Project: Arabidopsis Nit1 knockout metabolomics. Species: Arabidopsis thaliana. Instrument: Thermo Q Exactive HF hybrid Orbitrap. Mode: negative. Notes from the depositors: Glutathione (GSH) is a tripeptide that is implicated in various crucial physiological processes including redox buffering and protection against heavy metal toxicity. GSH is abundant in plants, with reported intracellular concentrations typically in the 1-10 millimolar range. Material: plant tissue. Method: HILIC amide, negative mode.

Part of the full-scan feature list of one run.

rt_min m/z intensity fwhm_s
5.10 283.0310 2.5e5 4
5.11 277.0203 2.6e6 4
5.11 75.0075 2.5e6 3
5.11 399.1698 6.3e5 5
5.11 144.0010 5.2e5 10
5.11 136.8621 4.8e5 7
5.11 146.9650 3.7e5 6
5.11 318.1196 3.6e5 5
5.11 379.1251 2.9e5 5
5.11 422.1310 2.7e5 3
5.11 364.1254 3.3e6 4
5.11 640.1533 2.3e6 3
5.11 134.8640 1.2e6 7
5.11 681.1688 6.8e5 3
5.11 623.1629 5.6e5 3
5.11 613.1342 5.1e5 3
5.11 156.0657 5.0e5 5
5.11 331.0939 3.9e5 3
5.11 381.1155 3.3e5 4
5.12 88.0109 4.1e5 2
5.13 665.1739 3.1e5 3
5.14 261.0254 2.3e6 5
5.14 85.0283 1.6e6 11
5.14 89.0232 6.1e5 6
5.14 117.0182 6.0e5 7
5.14 130.0216 3.5e5 10
5.14 406.1359 2.5e5 4
5.14 576.1126 2.4e5 3
5.14 297.1193 1.4e6 4
5.14 83.0126 6.6e5 3
5.14 319.0309 5.6e5 4
5.14 96.9588 4.8e5 1
5.14 516.1517 3.5e5 3
5.17 542.0508 2.1e5 2
5.18 168.8863 5.2e5 15
5.18 241.8989 1.5e6 8
5.19 112.9869 2.2e6 4
5.19 351.8616 1.9e6 8
5.19 160.8412 1.8e6 20
5.19 162.8382 1.8e6 14
5.19 315.8848 1.7e6 11
5.19 317.8818 1.0e6 12
5.19 355.8556 5.4e5 8
5.19 164.8353 5.2e5 20
5.19 141.8671 4.9e5 12
5.19 191.8546 4.7e5 11
5.19 201.8016 4.6e5 7
5.19 143.8642 3.3e5 12
5.19 421.1654 3.3e5 3
5.19 239.0772 2.5e5 5
5.20 132.8668 9.1e5 9
5.20 212.8845 2.9e5 7
5.22 91.0025 2.1e6 5
5.23 301.0204 1.3e6 5
5.23 83.0126 5.2e5 7
5.23 371.0988 4.0e5 5
5.24 112.9868 2.5e6 6
5.24 341.0849 1.8e6 3
5.24 71.0125 1.4e6 22
5.24 189.0035 1.3e6 3
5.24 322.0935 7.5e5 5
5.24 311.1350 4.5e5 5
5.24 74.9897 2.5e5 4
5.24 381.0313 2.3e5 3
5.24 487.1252 2.0e6 4
5.25 297.1193 3.1e6 4
5.25 194.9270 3.9e5 7
5.26 395.1925 3.0e5 5
5.27 91.0025 2.1e6 3
5.28 96.9589 2.8e6 5
5.28 557.0218 1.8e6 3
5.28 162.8383 1.4e6 8
5.28 486.1412 1.2e6 4
5.28 119.2660 8.6e5 4
5.28 119.2687 4.2e5 5
5.28 241.0024 2.6e5 3
5.28 320.9594 2.6e5 3
5.28 95.9511 2.1e5 4
5.28 299.9856 1.0e6 3
5.28 315.0119 3.2e5 2
5.28 185.8651 2.8e5 13
5.29 91.0025 2.0e6 2
5.30 87.0075 1.7e6 7
5.30 475.1462 5.8e5 3
5.31 505.2580 1.3e6 2
5.31 258.0113 3.0e5 3
5.31 243.8992 2.3e5 7
5.34 494.0804 2.2e6 3
5.34 554.3472 1.7e6 2
5.34 327.1089 1.3e6 4
5.34 223.0458 5.6e5 5
5.34 177.0398 3.0e5 5
5.35 507.2735 2.5e5 2
5.36 606.1237 4.9e5 2
5.36 112.9845 3.7e5 19
5.37 83.0126 4.2e5 7
5.38 85.0283 9.5e5 3
5.38 483.2736 2.9e5 2
5.38 505.2581 1.7e6 2
5.38 132.8668 1.3e6 4
5.38 146.9650 6.0e5 5
5.38 136.8621 3.2e5 12
5.38 209.0664 2.2e5 37
5.39 91.0025 2.2e6 11
5.40 133.0132 7.2e5 2
5.40 325.1143 3.9e5 4
5.41 132.8668 9.3e5 7
5.41 116.9274 4.9e5 8
5.41 273.0256 3.6e5 5
5.41 492.1044 3.4e5 2
5.41 365.1821 2.4e5 5
5.43 99.0076 3.4e6 1
5.43 279.0371 9.3e5 4
5.43 606.1236 6.3e5 2
5.43 72.9918 3.4e5 5
5.44 115.0025 8.1e5 3
5.44 189.0334 2.4e5 6
5.44 440.0240 2.1e5 5
5.46 480.0644 3.4e6 4
5.47 297.1194 1.3e6 4
5.47 339.0912 8.6e5 9
5.47 701.1357 2.7e5 3
5.47 766.1493 2.6e5 3
5.48 339.0533 9.0e5 7
5.48 438.9977 6.6e5 7
5.48 531.0998 6.2e5 9
5.48 338.9529 4.9e5 8
5.48 248.0800 4.5e5 6
5.48 533.1670 3.9e5 3
5.48 339.0409 3.5e5 4
5.48 117.0182 3.4e5 14
5.48 340.7947 2.6e5 2
5.48 337.3627 2.5e5 2
5.49 339.1908 5.7e5 9
5.49 151.0252 6.1e5 3
5.50 437.0400 9.8e5 3
5.50 338.9598 7.8e5 8
5.50 105.5145 2.4e5 3
5.50 98.9547 2.2e5 2
5.52 514.0195 7.8e5 2
5.52 108.5153 6.0e5 3
5.52 194.9270 4.1e5 2
5.52 108.5177 3.2e5 3
5.52 438.0532 2.2e5 2
5.53 91.0025 2.1e6 16
5.54 84.7677 1.8e6 7
5.54 115.0025 1.7e6 7
5.54 149.0233 1.3e6 7
5.54 234.0407 1.3e6 3
5.54 135.0441 1.2e6 2
5.54 84.7694 1.0e6 7
5.54 164.0469 9.8e5 7
5.54 208.0328 6.2e5 8
5.54 444.1004 4.3e5 4
5.54 426.0682 4.1e5 4
5.54 85.0186 3.1e5 7
5.55 179.0707 1.3e6 7
5.55 114.0298 5.1e5 3
5.55 121.0284 4.7e5 9
5.55 679.1529 3.6e5 2
5.55 701.1353 3.5e5 5
5.55 574.1211 3.4e5 2
5.55 97.0032 3.2e5 3
5.55 717.1100 2.4e5 4
5.60 275.1517 8.5e5 4
5.60 250.0721 2.5e5 9
5.60 211.0245 1.6e6 5
5.63 103.0025 5.1e5 8
5.64 129.0183 1.9e6 5
5.64 351.1664 6.4e5 3
5.64 101.0232 4.3e5 10
5.64 192.0331 2.3e5 7
5.65 112.9869 9.4e5 7
5.65 537.1984 2.3e5 4
5.65 440.0242 2.3e5 8
5.66 132.8668 6.3e5 6
5.66 208.9855 2.6e5 10
5.67 535.1466 2.5e5 4
5.67 508.0992 1.3e6 3
5.67 408.0436 3.5e5 3
5.67 297.1195 2.9e5 5
5.68 99.0076 2.3e6 17
5.68 175.0241 1.1e6 2
5.68 241.8989 1.0e6 4
5.68 134.8640 5.3e5 10
5.68 101.0232 4.8e5 3
5.68 146.9650 4.2e5 4
5.68 145.0133 4.2e5 3
5.68 347.0260 4.0e5 8
5.68 72.9918 2.5e5 11
5.68 136.8621 2.1e5 11
5.69 464.2787 1.2e6 4
5.70 411.2030 2.7e5 3
5.70 457.2082 2.3e5 3
5.70 407.1097 2.3e5 2
5.71 212.0748 3.4e6 15
5.71 306.9624 5.4e5 4
5.72 187.8604 3.4e6 5
5.72 189.8575 2.2e6 5
5.72 214.8797 2.2e6 7
5.72 216.8767 7.1e5 7
5.72 353.8586 4.7e5 3
5.72 351.8617 4.5e5 3
5.72 257.8192 4.4e5 2
5.72 255.8223 4.3e5 3
5.72 141.8671 4.2e5 5
5.72 168.8863 3.5e5 5
5.72 185.8651 2.4e5 5
5.72 143.8641 2.3e5 5
5.73 197.8075 3.0e6 4
5.73 195.8104 2.4e6 2
5.73 160.8411 1.4e6 5
5.73 199.8045 1.4e6 4
5.73 162.8382 1.3e6 5
5.73 341.1244 9.6e5 3
5.73 315.8849 8.2e5 4
5.73 317.8816 5.1e5 3
5.73 164.8353 4.4e5 3
5.73 201.8016 3.0e5 3
5.73 503.9092 2.4e5 4
5.73 319.8982 2.4e5 4
5.74 320.9593 9.9e5 3
5.74 518.0136 6.8e5 4
5.74 241.0024 6.3e5 3
5.74 452.0194 5.9e5 3
5.74 74.9886 4.6e5 3
5.74 74.9900 3.2e5 3
5.74 465.9346 3.0e5 3
5.74 519.9712 2.6e5 4
5.75 841.1019 3.6e6 3
5.75 105.0136 1.7e6 3
5.75 95.9513 5.5e5 3
5.75 95.9494 3.6e5 3
5.75 105.5126 2.7e5 3
5.75 409.7313 2.7e5 2
5.75 223.0282 2.6e5 2
5.75 488.0340 2.2e5 5
5.75 105.0113 3.1e6 3
5.75 105.2620 4.3e5 3
5.75 105.5103 4.3e5 3
5.75 430.7585 2.8e5 3
5.75 422.4230 2.6e5 4
5.75 207.0506 2.2e5 3
5.76 424.0381 1.3e6 3
5.76 178.0359 8.5e5 4
5.76 194.9270 7.1e5 4
5.76 463.9367 4.9e5 4
5.76 134.8936 3.8e5 4
5.76 98.9547 3.7e5 3
5.76 422.0089 3.1e5 2
5.76 173.9254 2.7e5 5
5.76 531.9745 2.2e5 3
5.78 255.8224 3.0e5 2
5.78 257.8193 2.9e5 2
5.80 99.0076 2.0e6 4
5.80 89.0232 4.4e5 4
5.80 135.0111 2.6e5 6
5.80 61.9858 2.3e5 6
5.80 349.1508 2.3e5 2
5.81 831.5052 1.2e6 2
5.81 195.0292 1.0e6 5
5.81 833.5202 9.1e5 2
5.81 309.0620 6.8e5 5
5.81 431.1199 6.3e5 3
5.81 145.0133 5.7e5 10
5.81 387.0794 4.9e5 3
5.81 133.0496 4.8e5 4
5.81 385.1145 4.4e5 3
5.82 237.0251 3.4e5 10
5.83 487.1253 2.8e6 2
5.83 129.0183 2.4e6 5
5.83 99.0076 2.3e6 3
5.83 544.1681 1.7e6 3
5.83 89.0232 5.8e5 2
5.83 132.8668 5.8e5 4
5.83 103.0025 4.0e5 11
5.83 195.8104 3.5e5 6
5.83 221.1180 3.0e5 2
5.83 679.1533 2.9e5 2
5.84 91.0025 2.1e6 14
5.84 498.1624 1.5e6 3
5.84 94.9796 5.0e5 2
5.84 534.1393 2.7e5 3
5.86 561.1582 7.8e5 4
5.86 133.0496 4.2e5 2
5.86 287.0082 6.2e5 3
5.86 87.0075 3.6e5 5
5.86 117.0182 3.1e5 17
5.86 199.8045 2.1e5 6
5.87 236.0047 3.4e6 11
5.87 241.8989 2.9e6 2
5.87 197.0662 2.5e6 4
5.87 214.8797 2.4e6 3
5.87 133.0132 1.3e6 8
5.87 185.0310 1.2e6 9
5.87 228.0373 1.0e6 8
5.87 112.9869 9.4e5 8
5.87 132.8668 9.3e5 7
5.87 175.0241 7.6e5 2
5.87 146.9650 6.8e5 4
5.87 197.8075 4.2e5 6
5.87 116.9274 3.9e5 11
5.87 195.9055 3.6e5 2
5.87 168.8863 3.5e5 3
5.87 146.9377 3.3e5 11
5.87 243.8990 3.0e5 2
5.87 142.0248 2.8e5 9
5.87 113.0233 2.6e5 11
5.87 255.8223 2.5e5 5
5.88 187.8604 1.8e6 5
5.88 111.0076 1.3e6 10
5.88 179.0555 9.2e5 9
5.88 242.0518 4.5e5 8
5.88 214.0565 3.2e5 4
5.88 63.5035 2.8e5 11
5.88 225.0612 2.6e5 8
5.88 72.9918 2.6e5 7
5.88 174.0118 2.5e5 10
5.88 161.0447 2.5e5 12
5.88 257.8192 2.4e5 5
5.88 149.0446 2.2e5 12
5.89 374.0588 2.1e6 2
5.89 191.0192 2.0e6 13
5.89 89.0232 7.3e5 2
5.89 134.8640 5.9e5 9
5.89 535.1464 5.7e5 3
5.89 224.0280 5.6e5 9
5.89 85.0283 5.4e5 8
5.89 101.0232 5.4e5 15
5.89 133.0496 5.0e5 5
5.89 347.0259 4.7e5 8
5.89 160.8412 4.6e5 5
5.89 162.8382 3.9e5 5
5.89 112.9845 3.5e5 8
5.89 208.9855 3.5e5 8
5.89 100.0028 3.4e5 11
5.89 365.1244 3.3e5 5
5.89 136.8621 2.7e5 9
5.89 351.8616 2.3e5 5
5.89 215.0325 3.4e5 6
5.90 99.0076 2.0e6 4
5.90 424.0508 2.2e5 5
5.91 339.1085 2.8e6 4
5.91 656.1486 8.3e5 2
5.91 115.0024 4.3e5 2
5.93 533.1671 6.6e5 2
5.95 717.1096 3.6e5 3
5.96 371.1355 7.6e5 3
5.96 701.1352 5.4e5 2
5.96 187.9412 3.6e5 3
5.96 135.0441 3.4e5 4
5.97 71.0125 2.7e6 7
5.97 163.0392 6.2e5 4
5.97 337.1506 6.1e5 3
5.97 75.4632 4.9e5 3
5.97 348.0721 4.5e5 3
5.97 346.8304 3.8e5 4
5.97 331.5720 3.7e5 4
5.97 480.0005 3.1e5 4
5.97 402.0677 3.0e5 3
5.97 513.0888 2.6e5 3
5.97 219.0454 2.5e5 4
5.97 115.0024 3.2e6 6
5.97 164.0470 3.0e6 5
5.97 208.0373 2.5e6 5
5.97 84.7694 2.5e6 5
5.97 121.0284 2.4e6 5
5.97 321.0619 1.8e6 6
5.97 75.4618 1.4e6 4
5.97 193.0136 8.9e5 5
5.97 85.0186 6.8e5 6
5.97 179.0707 5.7e5 7
5.97 75.5733 4.4e5 3
5.97 169.7881 4.2e5 4
5.97 85.0202 4.1e5 6
5.97 147.0290 3.2e5 13
5.97 119.0491 3.1e5 3
5.97 519.0998 3.1e5 3
5.97 68.0062 3.0e5 5
5.97 340.7905 2.9e5 4
5.97 355.0673 2.8e5 3
5.97 169.7926 2.7e5 4
5.97 117.0334 2.4e5 3
5.98 98.9547 1.6e6 5
5.98 259.0132 1.1e6 4
5.98 119.2660 8.5e5 2
5.98 817.1462 7.7e5 2
5.98 71.0114 5.3e5 6
5.98 119.2687 4.8e5 2
5.98 337.3585 3.9e5 4
5.98 98.9631 2.8e5 4
5.98 97.9582 2.7e5 2
5.99 340.7973 3.7e5 4
5.99 304.2448 2.9e5 3
5.99 241.0024 2.0e6 4
5.99 337.3669 2.6e5 5
6.00 223.1192 7.3e5 6
6.00 224.8658 5.8e5 2
6.00 320.9593 4.2e5 3
6.01 438.9979 1.5e6 7
